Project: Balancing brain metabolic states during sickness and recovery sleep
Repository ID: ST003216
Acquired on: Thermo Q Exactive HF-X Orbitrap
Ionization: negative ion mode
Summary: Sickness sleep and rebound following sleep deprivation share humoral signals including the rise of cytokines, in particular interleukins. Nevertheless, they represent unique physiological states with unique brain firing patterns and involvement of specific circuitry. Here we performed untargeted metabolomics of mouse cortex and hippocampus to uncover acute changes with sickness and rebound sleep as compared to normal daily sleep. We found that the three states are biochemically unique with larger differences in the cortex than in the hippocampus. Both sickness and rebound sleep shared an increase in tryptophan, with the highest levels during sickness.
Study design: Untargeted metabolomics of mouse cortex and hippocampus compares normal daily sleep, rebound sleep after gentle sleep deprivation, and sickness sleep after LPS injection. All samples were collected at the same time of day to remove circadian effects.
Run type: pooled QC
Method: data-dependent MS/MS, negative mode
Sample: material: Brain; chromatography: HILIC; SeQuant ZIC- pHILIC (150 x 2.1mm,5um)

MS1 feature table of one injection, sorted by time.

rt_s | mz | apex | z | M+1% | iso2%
1405 | 106.041 | 1.7e6 | - | - | -
1407 | 85.029 | 1.2e6 | - | - | -
1409 | 219.175 | 3.7e6 | - | - | -
1409 | 171.139 | 1.8e6 | - | - | -
1409 | 73.029 | 2.9e6 | - | - | -
1409 | 96.969 | 2.0e6 | - | - | -
1410 | 161.913 | 1.3e6 | - | - | -
1411 | 87.045 | 4.0e6 | - | - | -
1411 | 117.928 | 2.7e6 | - | - | -
1411 | 93.001 | 8.1e5 | - | - | -
1412 | 89.024 | 2.0e6 | - | - | -
1413 | 121.029 | 4.6e6 | - | - | -
1413 | 93.034 | 4.4e6 | - | - | -
1415 | 101.061 | 4.8e6 | - | - | -
1415 | 106.041 | 2.1e6 | - | - | -
1415 | 93.001 | 7.9e5 | - | - | -
1418 | 128.035 | 4.4e6 | - | - | -
1418 | 89.024 | 2.0e6 | - | - | -
1419 | 91.022 | 5.4e6 | - | - | -
1420 | 115.040 | 9.9e5 | - | - | -
1421 | 91.022 | 5.7e6 | - | - | -
1421 | 255.233 | 3.2e6 | - | - | -
1421 | 73.029 | 2.7e6 | - | - | -
1421 | 93.001 | 7.8e5 | - | - | -
1423 | 128.035 | 4.7e6 | - | - | -
1424 | 117.928 | 2.7e6 | - | - | -
1425 | 121.029 | 4.8e6 | - | - | -
1425 | 138.019 | 4.1e6 | - | - | -
1425 | 87.045 | 4.1e6 | - | - | -
1425 | 114.934 | 1.2e6 | - | - | -
1428 | 101.061 | 4.9e6 | - | - | -
1428 | 165.041 | 5.6e5 | - | - | -
1429 | 93.034 | 5.0e6 | - | - | -
1429 | 87.045 | 4.4e6 | - | - | -
1429 | 117.928 | 2.8e6 | - | - | -
1429 | 166.993 | 1.5e6 | - | - | -
1429 | 112.985 | 8.9e5 | - | - | -
1430 | 112.052 | 2.4e6 | - | - | -
1431 | 106.041 | 2.3e6 | - | - | -
1435 | 101.061 | 4.6e6 | - | - | -
1435 | 89.024 | 2.0e6 | - | - | -
1435 | 171.139 | 1.7e6 | - | - | -
1436 | 117.929 | 2.6e6 | - | - | -
1436 | 96.969 | 1.9e6 | - | - | -
1438 | 106.041 | 5.8e6 | 1 | 4 | -
1438 | 112.051 | 2.6e6 | - | - | -
1438 | 109.041 | 9.6e5 | - | - | -
1438 | 83.025 | 8.7e5 | - | - | -
1438 | 107.036 | 6.8e5 | - | - | -
1438 | 91.030 | 5.5e5 | - | - | -
1439 | 174.041 | 2.8e6 | - | - | -
1441 | 117.928 | 2.6e6 | - | - | -
1442 | 112.051 | 2.5e6 | - | - | -
1443 | 87.045 | 4.1e6 | - | - | -
1443 | 178.903 | 7.9e5 | - | - | -
1444 | 115.076 | 6.0e6 | - | - | -
1444 | 101.061 | 5.1e6 | - | - | -
1444 | 121.029 | 4.9e6 | - | - | -
1444 | 157.123 | 4.8e6 | - | - | -
1444 | 89.024 | 4.4e6 | - | - | -
1444 | 219.175 | 4.2e6 | - | - | -
1444 | 171.139 | 1.8e6 | - | - | -
1444 | 93.001 | 8.3e5 | - | - | -
1445 | 91.022 | 5.7e6 | - | - | -
1445 | 93.034 | 5.0e6 | - | - | -
1445 | 138.019 | 4.1e6 | - | - | -
1445 | 143.108 | 3.8e6 | - | - | -
1445 | 73.029 | 3.2e6 | - | - | -
1445 | 129.092 | 2.9e6 | - | - | -
1445 | 199.170 | 1.1e6 | - | - | -
1445 | 118.927 | 6.7e5 | - | - | -
1445 | 165.041 | 6.1e5 | - | - | -
1446 | 85.029 | 1.2e6 | - | - | -
1448 | 84.009 | 1.7e6 | - | - | -
1449 | 157.123 | 4.6e6 | - | - | -
1449 | 166.993 | 2.0e6 | - | - | -
1449 | 106.041 | 1.3e6 | - | - | -
1449 | 115.040 | 1.0e6 | - | - | -
1450 | 128.035 | 4.5e6 | - | - | -
1450 | 93.001 | 8.1e5 | - | - | -
1450 | 86.000 | 6.1e5 | - | - | -
1450 | 118.918 | 6.0e5 | - | - | -
1450 | 117.929 | 2.7e6 | - | - | -
1451 | 114.934 | 1.2e6 | - | - | -
1452 | 128.035 | 4.4e6 | - | - | -
1452 | 171.139 | 1.7e6 | - | - | -
1453 | 157.123 | 4.6e6 | - | - | -
1453 | 121.029 | 4.4e6 | - | - | -
1453 | 73.029 | 3.2e6 | - | - | -
1453 | 174.041 | 2.6e6 | - | - | -
1453 | 112.052 | 2.5e6 | - | - | -
1453 | 179.056 | 6.6e5 | - | - | -
1454 | 115.076 | 5.8e6 | - | - | -
1454 | 91.022 | 5.7e6 | - | - | -
1454 | 255.233 | 3.2e6 | - | - | -
1454 | 129.092 | 2.9e6 | - | - | -
1454 | 96.969 | 1.8e6 | - | - | -
1456 | 101.061 | 5.0e6 | - | - | -
1457 | 93.034 | 4.7e6 | - | - | -
1457 | 112.985 | 9.0e5 | - | - | -
1457 | 174.041 | 2.5e6 | - | - | -
1459 | 118.918 | 5.6e5 | - | - | -
1461 | 115.076 | 5.2e6 | - | - | -
1462 | 91.022 | 5.1e6 | - | - | -
1462 | 128.035 | 4.1e6 | - | - | -
1463 | 121.029 | 4.5e6 | - | - | -
1463 | 117.928 | 2.5e6 | - | - | -
1463 | 96.969 | 1.8e6 | - | - | -
1464 | 171.139 | 1.7e6 | - | - | -
1464 | 84.009 | 1.6e6 | - | - | -
1465 | 93.034 | 4.7e6 | - | - | -
1467 | 128.035 | 4.4e6 | - | - | -
1467 | 112.051 | 2.5e6 | - | - | -
1467 | 165.041 | 5.7e5 | - | - | -
1470 | 106.041 | 2.9e6 | - | - | -
1470 | 83.025 | 6.5e5 | - | - | -
1470 | 109.041 | 5.7e5 | - | - | -
1471 | 91.022 | 5.9e6 | - | - | -
1471 | 93.034 | 4.8e6 | - | - | -
1471 | 87.045 | 4.2e6 | - | - | -
1471 | 138.019 | 4.1e6 | - | - | -
1471 | 129.092 | 3.0e6 | - | - | -
1471 | 174.041 | 2.6e6 | - | - | -
1471 | 93.001 | 7.5e5 | - | - | -
1471 | 179.056 | 6.3e5 | - | - | -
1471 | 101.061 | 4.9e6 | - | - | -
1471 | 114.934 | 1.1e6 | - | - | -
1472 | 143.108 | 3.8e6 | - | - | -
1473 | 121.029 | 4.7e6 | - | - | -
1473 | 171.139 | 1.7e6 | - | - | -
1474 | 115.076 | 5.6e6 | - | - | -
1475 | 106.041 | 3.4e6 | - | - | -
1475 | 85.029 | 1.2e6 | - | - | -
1475 | 109.041 | 5.9e5 | - | - | -
1477 | 101.061 | 4.9e6 | - | - | -
1477 | 117.928 | 2.5e6 | - | - | -
1477 | 93.001 | 8.0e5 | - | - | -
1477 | 118.918 | 5.7e5 | - | - | -
1478 | 115.076 | 5.5e6 | - | - | -
1478 | 93.034 | 4.8e6 | - | - | -
1478 | 121.029 | 4.5e6 | - | - | -
1478 | 174.041 | 2.5e6 | - | - | -
1478 | 91.022 | 5.5e6 | - | - | -
1479 | 128.035 | 4.4e6 | - | - | -
1481 | 106.041 | 3.0e6 | - | - | -
1482 | 121.029 | 4.4e6 | - | - | -
1482 | 165.041 | 5.6e5 | - | - | -
1485 | 121.029 | 4.5e6 | - | - | -
1485 | 87.045 | 4.1e6 | - | - | -
1488 | 117.929 | 2.4e6 | - | - | -
1491 | 128.035 | 4.2e6 | - | - | -
1492 | 91.022 | 5.3e6 | - | - | -
1492 | 101.061 | 4.9e6 | - | - | -
1492 | 115.040 | 9.8e5 | - | - | -
1492 | 93.001 | 7.8e5 | - | - | -
1493 | 115.076 | 5.6e6 | - | - | -
1493 | 128.035 | 4.3e6 | - | - | -
1493 | 87.045 | 4.1e6 | - | - | -
1493 | 89.024 | 2.7e6 | - | - | -
1493 | 84.009 | 1.5e6 | - | - | -
1494 | 121.029 | 4.6e6 | - | - | -
1494 | 174.041 | 2.5e6 | - | - | -
1497 | 115.076 | 5.5e6 | - | - | -
1498 | 143.108 | 3.7e6 | - | - | -
1498 | 93.034 | 4.8e6 | - | - | -
1498 | 166.994 | 1.6e6 | - | - | -
1499 | 106.041 | 1.2e6 | - | - | -
1501 | 101.061 | 4.8e6 | - | - | -
1503 | 85.029 | 1.1e6 | - | - | -
1503 | 112.985 | 8.4e5 | - | - | -
1506 | 115.076 | 5.1e6 | - | - | -
1506 | 91.022 | 5.4e6 | - | - | -
1506 | 106.041 | 4.3e6 | 1 | 5 | -
1506 | 87.045 | 4.0e6 | - | - | -
1506 | 166.994 | 2.3e6 | - | - | -
1506 | 109.041 | 7.8e5 | - | - | -
1506 | 83.025 | 7.5e5 | - | - | -
1507 | 96.970 | 1.8e6 | - | - | -
1509 | 117.929 | 2.5e6 | - | - | -
1510 | 93.034 | 4.9e6 | - | - | -
1510 | 128.035 | 4.1e6 | - | - | -
1513 | 115.076 | 5.9e6 | - | - | -
1513 | 121.029 | 4.7e6 | - | - | -
1513 | 138.020 | 4.1e6 | - | - | -
1513 | 143.108 | 4.1e6 | - | - | -
1513 | 87.045 | 4.0e6 | - | - | -
1513 | 106.041 | 2.2e6 | - | - | -
1515 | 166.054 | 5.9e6 | - | - | -
1515 | 91.022 | 5.8e6 | - | - | -
1515 | 87.045 | 4.1e6 | - | - | -
1515 | 174.041 | 2.5e6 | - | - | -
1515 | 112.052 | 2.2e6 | - | - | -
1515 | 84.009 | 1.6e6 | - | - | -
1515 | 85.029 | 1.2e6 | - | - | -
1515 | 86.000 | 6.6e5 | - | - | -
1516 | 128.035 | 4.2e6 | - | - | -
1516 | 138.020 | 4.2e6 | - | - | -
1517 | 101.061 | 4.7e6 | - | - | -
1517 | 121.029 | 4.4e6 | - | - | -
1518 | 87.045 | 4.3e6 | - | - | -
1518 | 114.934 | 1.1e6 | - | - | -
1519 | 199.170 | 1.1e6 | - | - | -
1520 | 84.009 | 1.6e6 | - | - | -
1520 | 118.918 | 5.4e5 | - | - | -
1521 | 117.929 | 2.3e6 | - | - | -
1521 | 93.001 | 8.8e5 | - | - | -
1522 | 106.041 | 3.8e6 | - | - | -
1522 | 143.108 | 3.8e6 | - | - | -
1522 | 109.041 | 5.5e5 | - | - | -
1523 | 93.034 | 5.0e6 | - | - | -
1523 | 121.029 | 4.8e6 | - | - | -
1523 | 96.969 | 2.0e6 | - | - | -
1523 | 85.029 | 1.2e6 | - | - | -
1523 | 118.927 | 6.1e5 | - | - | -
1524 | 73.029 | 3.1e6 | - | - | -
1524 | 112.052 | 2.3e6 | - | - | -
1525 | 114.934 | 9.7e5 | - | - | -
1526 | 237.124 | 1.7e6 | - | - | -
1526 | 93.001 | 9.3e5 | - | - | -
1527 | 121.029 | 4.6e6 | - | - | -
1527 | 112.985 | 8.5e5 | - | - | -
1527 | 166.054 | 6.4e6 | - | - | -
1527 | 115.076 | 6.1e6 | - | - | -
1527 | 91.022 | 6.1e6 | - | - | -
1527 | 157.123 | 5.0e6 | - | - | -
1528 | 93.034 | 5.2e6 | - | - | -
1528 | 87.045 | 4.4e6 | - | - | -
1528 | 219.175 | 4.0e6 | - | - | -
1528 | 117.929 | 2.4e6 | - | - | -
1529 | 101.061 | 5.2e6 | - | - | -
1531 | 115.076 | 6.0e6 | - | - | -
1532 | 121.029 | 4.6e6 | - | - | -
1532 | 73.029 | 3.1e6 | - | - | -
1532 | 96.970 | 1.8e6 | - | - | -
1533 | 93.035 | 5.0e6 | - | - | -
1536 | 93.034 | 4.9e6 | - | - | -
1538 | 115.076 | 5.7e6 | - | - | -
1539 | 93.034 | 5.1e6 | - | - | -
1539 | 121.029 | 4.9e6 | - | - | -
1539 | 93.001 | 9.4e5 | - | - | -
1541 | 128.035 | 4.3e6 | - | - | -
1541 | 171.139 | 1.8e6 | - | - | -
1541 | 174.041 | 2.6e6 | - | - | -
1542 | 93.001 | 9.4e5 | - | - | -
1543 | 128.035 | 4.1e6 | - | - | -
1543 | 199.170 | 1.1e6 | - | - | -
1544 | 114.934 | 1.0e6 | - | - | -
1545 | 87.045 | 4.3e6 | - | - | -
1545 | 106.041 | 2.4e6 | - | - | -
1545 | 93.001 | 9.3e5 | - | - | -
1549 | 174.041 | 2.6e6 | - | - | -
1550 | 106.041 | 4.0e6 | - | - | -
1550 | 114.934 | 9.5e5 | - | - | -
1550 | 83.025 | 9.1e5 | - | - | -
1550 | 109.041 | 8.8e5 | - | - | -
1552 | 171.139 | 1.8e6 | - | - | -
1552 | 194.906 | 1.4e6 | - | - | -
1553 | 106.041 | 4.1e6 | 1 | 5 | -
1553 | 117.928 | 2.3e6 | - | - | -
1553 | 107.036 | 6.0e5 | - | - | -
1555 | 87.045 | 4.4e6 | - | - | -
1558 | 86.000 | 5.9e5 | - | - | -
